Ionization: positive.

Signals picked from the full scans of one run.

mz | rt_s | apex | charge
174.954 | 638 | 2.5e4 | -
258.887 | 638 | 2.2e4 | -
90.507 | 638 | 2.1e4 | -
126.970 | 638 | 1.4e4 | -
254.915 | 638 | 6.6e3 | -
245.914 | 638 | 4.7e3 | -
294.865 | 638 | 4.7e3 | -
223.990 | 638 | 4.7e3 | -
197.915 | 638 | 4.0e3 | -
296.863 | 638 | 3.7e3 | -
100.510 | 638 | 3.6e3 | -
88.509 | 638 | 3.0e3 | -
111.983 | 639 | 2.0e4 | -
68.994 | 639 | 1.2e4 | -
278.894 | 639 | 9.2e3 | -
303.885 | 639 | 8.6e3 | 1
165.112 | 639 | 7.9e3 | -
186.957 | 639 | 7.2e3 | -
243.922 | 639 | 5.6e3 | -
117.959 | 639 | 4.3e3 | -
195.992 | 639 | 4.0e3 | -
201.975 | 639 | 3.9e3 | -
348.824 | 639 | 3.0e3 | -
204.969 | 639 | 3.0e3 | -
125.082 | 639 | 9.8e3 | -
99.513 | 639 | 8.4e3 | -
91.505 | 639 | 8.3e3 | -
163.098 | 639 | 7.7e3 | -
156.985 | 639 | 5.8e3 | -
90.008 | 639 | 5.5e3 | -
72.937 | 639 | 3.3e3 | -
247.167 | 639 | 1.8e4 | -
276.895 | 639 | 1.5e4 | -
118.065 | 639 | 1.1e4 | -
98.512 | 639 | 1.0e4 | -
136.463 | 639 | 5.0e3 | -
184.985 | 639 | 4.1e3 | -
127.456 | 639 | 3.2e3 | -
275.888 | 640 | 1.5e4 | -
149.082 | 640 | 5.7e3 | -
61.008 | 640 | 7.5e3 | -
149.956 | 640 | 6.3e3 | -
81.522 | 640 | 2.4e4 | -
247.894 | 640 | 1.9e4 | -
288.920 | 640 | 1.2e4 | -
82.014 | 640 | 5.4e3 | -
280.887 | 640 | 3.7e3 | -
167.549 | 640 | 3.4e3 | -
129.068 | 641 | 3.5e3 | -
123.040 | 641 | 1.6e4 | -
231.904 | 641 | 6.1e3 | -
156.041 | 641 | 5.3e3 | 2
262.919 | 641 | 4.0e3 | -
56.966 | 641 | 3.8e3 | -
112.956 | 642 | 1.6e4 | -
176.971 | 642 | 1.4e4 | -
73.532 | 642 | 3.7e3 | -
239.966 | 642 | 1.6e4 | -
392.815 | 642 | 1.3e4 | -
237.907 | 642 | 6.6e3 | -
154.004 | 642 | 4.2e3 | -
211.956 | 642 | 3.0e3 | -
167.013 | 642 | 2.4e4 | -
244.946 | 642 | 6.0e3 | -
372.872 | 642 | 4.5e3 | -
338.902 | 642 | 3.2e3 | -
297.875 | 643 | 8.2e3 | -
272.933 | 643 | 7.9e3 | -
325.870 | 643 | 3.7e3 | 1
315.879 | 643 | 3.3e3 | -
208.943 | 643 | 1.9e4 | 1
236.939 | 643 | 7.6e3 | -
148.976 | 643 | 7.0e3 | -
168.024 | 643 | 3.4e3 | -
226.955 | 644 | 3.8e3 | -
89.939 | 644 | 3.1e3 | -
131.972 | 644 | 7.4e3 | -
282.907 | 644 | 3.6e3 | -
199.982 | 644 | 3.2e3 | -
171.992 | 645 | 2.4e4 | -
211.953 | 645 | 2.9e3 | -
241.881 | 646 | 3.2e3 | -
302.926 | 647 | 6.0e3 | -
256.951 | 647 | 3.0e3 | -
279.092 | 648 | 6.1e3 | -
218.974 | 648 | 7.8e3 | -
199.976 | 648 | 3.3e3 | -
236.942 | 649 | 6.1e3 | -
236.073 | 649 | 3.4e3 | -
279.910 | 650 | 3.0e3 | -
243.922 | 650 | 3.2e3 | -
318.899 | 652 | 6.3e3 | -
246.864 | 652 | 4.1e3 | -
231.901 | 652 | 3.4e3 | -
259.895 | 653 | 1.1e4 | -
261.898 | 653 | 4.1e3 | -
236.070 | 653 | 5.7e3 | -
155.991 | 654 | 5.8e3 | -
334.870 | 654 | 5.1e3 | -
234.949 | 655 | 4.4e3 | -
152.995 | 655 | 4.8e3 | -
246.864 | 656 | 4.0e3 | -
165.982 | 656 | 3.4e3 | -
336.910 | 656 | 6.0e3 | -
166.470 | 656 | 3.1e3 | -
145.955 | 657 | 3.3e3 | -
279.910 | 657 | 3.1e3 | -
261.898 | 658 | 4.1e3 | -
234.946 | 659 | 5.0e3 | -
352.880 | 659 | 3.0e3 | -
112.955 | 659 | 5.5e3 | -
323.879 | 659 | 3.6e3 | -
279.907 | 659 | 3.3e3 | -
274.951 | 660 | 2.9e3 | -
88.953 | 660 | 2.0e4 | -
188.921 | 660 | 1.2e4 | -
350.837 | 660 | 8.4e3 | -
100.113 | 660 | 7.7e3 | -
77.039 | 660 | 7.6e3 | -
280.097 | 660 | 6.6e3 | -
368.849 | 660 | 5.5e3 | -
200.995 | 660 | 2.3e4 | -
236.939 | 660 | 5.7e3 | -
290.940 | 660 | 4.2e3 | -
217.994 | 660 | 4.0e3 | -
307.904 | 660 | 4.0e3 | -
295.880 | 660 | 3.2e3 | -
190.965 | 661 | 3.2e3 | -
243.922 | 661 | 2.9e3 | -
219.896 | 663 | 4.8e3 | -
272.929 | 663 | 3.0e3 | -
142.963 | 664 | 7.2e3 | -
112.955 | 664 | 4.9e3 | -
274.958 | 664 | 3.1e3 | -
111.969 | 665 | 6.7e3 | -
234.949 | 665 | 3.7e3 | -
142.973 | 665 | 7.3e3 | -
305.900 | 666 | 7.9e3 | -
195.958 | 666 | 5.8e3 | -
111.968 | 669 | 5.9e3 | -
236.073 | 669 | 2.0e4 | -
219.005 | 670 | 5.7e3 | -
234.949 | 670 | 3.0e3 | -
217.994 | 670 | 3.7e3 | -
257.975 | 671 | 5.1e3 | -
155.977 | 671 | 4.2e3 | -
260.925 | 671 | 4.5e3 | -
111.982 | 674 | 4.8e3 | -
278.935 | 676 | 3.9e3 | -
236.939 | 677 | 4.7e3 | -
111.968 | 678 | 4.5e3 | -
219.005 | 679 | 6.2e3 | -
254.997 | 680 | 5.1e3 | -
272.933 | 681 | 2.9e3 | -
236.942 | 681 | 4.2e3 | -
236.939 | 682 | 4.6e3 | -
325.915 | 682 | 3.7e3 | -
273.951 | 682 | 2.5e4 | -
261.898 | 682 | 2.9e3 | -
257.979 | 683 | 7.9e3 | -
155.980 | 683 | 3.5e3 | -
239.966 | 683 | 3.0e3 | -
219.899 | 685 | 3.3e3 | -
219.005 | 685 | 5.7e3 | -
155.976 | 685 | 3.8e3 | -
274.958 | 685 | 3.6e3 | -
219.896 | 685 | 3.3e3 | -
220.166 | 687 | 3.1e3 | -
220.169 | 688 | 3.4e3 | -
217.997 | 689 | 2.9e3 | -
88.954 | 690 | 2.3e4 | -
77.039 | 690 | 1.5e4 | -
475.845 | 690 | 1.5e4 | -
198.941 | 690 | 1.3e4 | -
100.112 | 690 | 8.2e3 | -
280.097 | 690 | 7.6e3 | -
495.806 | 690 | 5.4e3 | -
458.860 | 690 | 4.2e3 | -
257.975 | 691 | 9.2e3 | -
158.028 | 691 | 2.3e4 | -
272.933 | 691 | 3.8e3 | -
111.984 | 691 | 3.2e3 | -
216.089 | 691 | 3.0e3 | -
255.000 | 693 | 4.5e3 | -
220.166 | 693 | 3.5e3 | 1
219.896 | 694 | 3.3e3 | -
239.966 | 694 | 3.2e3 | -
236.936 | 695 | 3.9e3 | -
220.169 | 695 | 3.5e3 | -
357.074 | 696 | 3.1e3 | -
273.955 | 696 | 2.4e4 | -
255.000 | 697 | 4.8e3 | -
274.961 | 697 | 3.8e3 | -
274.965 | 698 | 3.9e3 | -
248.900 | 699 | 2.9e3 | -
254.997 | 700 | 4.8e3 | -
239.966 | 700 | 3.4e3 | -
216.083 | 700 | 2.9e3 | -
255.945 | 701 | 9.6e3 | -
216.089 | 701 | 3.0e3 | -
272.936 | 702 | 3.4e3 | -
231.904 | 702 | 3.2e3 | -
169.975 | 703 | 3.6e3 | -
237.074 | 704 | 3.6e3 | -
220.169 | 704 | 3.5e3 | -
220.166 | 705 | 3.5e3 | -
231.907 | 705 | 3.6e3 | -
274.961 | 706 | 3.9e3 | -
220.169 | 706 | 3.6e3 | -
255.945 | 707 | 8.7e3 | -
236.942 | 708 | 3.7e3 | -
194.150 | 710 | 4.4e3 | -
239.966 | 711 | 3.3e3 | -
257.975 | 711 | 1.1e4 | -
216.089 | 711 | 3.1e3 | -
274.965 | 712 | 4.5e3 | -
357.077 | 712 | 3.8e3 | -
239.969 | 714 | 3.3e3 | -
255.942 | 715 | 8.5e3 | -
231.907 | 715 | 3.7e3 | -
255.945 | 717 | 8.9e3 | -
274.965 | 717 | 5.1e3 | -
255.000 | 717 | 4.5e3 | -
